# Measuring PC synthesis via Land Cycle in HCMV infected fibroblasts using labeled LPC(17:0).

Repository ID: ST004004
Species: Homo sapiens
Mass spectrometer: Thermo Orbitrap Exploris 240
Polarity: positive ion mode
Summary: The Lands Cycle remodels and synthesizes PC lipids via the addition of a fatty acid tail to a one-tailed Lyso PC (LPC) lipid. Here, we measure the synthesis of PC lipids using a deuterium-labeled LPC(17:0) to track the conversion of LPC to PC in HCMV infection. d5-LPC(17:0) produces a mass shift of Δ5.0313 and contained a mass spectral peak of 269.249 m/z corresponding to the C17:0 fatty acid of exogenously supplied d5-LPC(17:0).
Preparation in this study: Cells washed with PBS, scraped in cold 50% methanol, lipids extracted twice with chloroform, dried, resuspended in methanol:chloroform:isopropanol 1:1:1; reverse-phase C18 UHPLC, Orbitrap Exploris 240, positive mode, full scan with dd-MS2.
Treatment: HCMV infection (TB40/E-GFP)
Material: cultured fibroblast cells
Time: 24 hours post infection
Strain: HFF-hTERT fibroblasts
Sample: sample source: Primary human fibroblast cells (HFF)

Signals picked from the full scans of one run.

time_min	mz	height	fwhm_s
9.46	660.6652	6.9e4	2
9.48	678.6755	6.0e4	4
9.49	696.6133	1.3e5	8
9.50	980.2770	5.0e5	4
9.50	981.2777	5.0e5	4
9.50	646.6496	2.1e5	5
9.50	664.6602	2.0e5	4
9.50	385.3465	1.4e5	4
9.50	686.6422	1.0e5	5
9.50	765.7802	5.6e4	4
9.53	841.7454	5.8e4	3
9.56	510.4597	9.2e4	7
9.56	780.7069	8.5e4	13
9.57	703.5844	6.6e5	6
9.57	768.7069	2.8e5	6
9.57	537.4879	1.4e5	6
9.57	719.5580	9.7e4	6
9.57	288.9219	6.8e4	168
9.59	854.6991	9.8e4	23
9.60	856.7241	7.3e4	3
9.60	621.5813	6.8e4	4
9.63	872.7094	1.4e5	22
9.63	699.5953	7.4e4	6
9.68	873.7127	9.3e4	21
9.68	831.7026	5.3e4	32
9.70	930.7742	5.6e4	15
9.71	898.7248	8.2e4	20
9.72	660.6650	2.7e5	4
9.72	678.6755	2.6e5	4
9.72	700.6573	1.3e5	4
9.74	779.7956	7.6e4	4
9.75	830.6995	8.1e4	26
9.75	636.6653	7.8e4	3
9.76	920.3102	1.2e5	3
9.76	880.7147	9.7e4	24
9.76	879.2537	9.0e4	3
9.81	689.5838	7.4e4	4
9.82	768.7068	6.3e5	5
9.82	1054.2958	5.9e5	4
9.82	740.6758	5.1e5	5
9.82	509.4563	4.6e5	5
9.82	537.4877	2.6e5	4
9.82	719.5581	1.9e5	5
9.82	780.7069	1.3e5	5
9.82	725.6391	1.1e5	4
9.82	482.4284	1.0e5	7
9.82	367.3359	1.0e5	6
9.82	771.5713	7.1e4	5
9.82	681.6023	6.4e4	3
9.82	631.4818	5.9e4	14
9.82	881.7177	5.5e4	22
9.83	635.5970	4.9e5	4
9.83	675.5893	4.1e5	3
9.83	754.7275	2.5e5	4
9.83	670.6339	2.2e5	5
9.83	899.7279	5.9e4	21
9.89	451.4873	1.4e5	4
9.89	473.4692	9.4e4	3
9.89	680.6911	5.8e4	4
9.89	685.4144	5.8e4	5
9.92	760.6441	5.2e4	6
9.96	724.6445	8.8e4	10
9.98	1416.9907	5.2e4	16
10.00	660.6139	1.3e5	94
10.00	915.7638	6.7e4	4
10.03	724.5268	9.6e4	6
10.04	679.6018	8.9e4	5
10.07	750.5424	8.3e4	6
10.09	731.6156	3.7e5	5
10.09	995.3299	6.0e4	3
10.11	796.7381	1.6e5	6
10.11	383.3309	1.2e5	4
10.11	766.7062	8.5e4	5
10.11	1443.0053	5.3e4	13
10.12	632.5377	8.6e4	3
10.14	1128.3147	4.9e5	4
10.15	912.7639	7.1e4	21
10.19	630.6181	1.6e5	6
10.19	367.3359	9.1e4	5
10.20	952.7735	7.5e4	3
10.23	1419.0057	1.1e5	10
10.23	762.6596	5.3e4	5
10.24	1423.9615	8.2e4	11
10.27	509.4563	1.7e5	7
10.27	808.7380	6.0e4	7
10.29	796.7380	3.5e5	6
10.29	768.7067	2.6e5	6
10.29	537.4877	1.5e5	5
10.29	663.6283	1.4e5	4
10.29	703.6205	1.0e5	4
10.29	747.5894	9.9e4	5
10.29	782.7584	9.3e4	6
10.29	698.6648	8.9e4	5
10.29	565.5189	7.1e4	4
10.29	753.6694	6.4e4	4
10.30	1445.0219	1.7e5	10
10.30	1427.9944	6.3e4	11
10.31	1449.9776	1.0e5	9
10.35	420.2189	5.4e4	56
10.40	479.5185	7.8e4	3
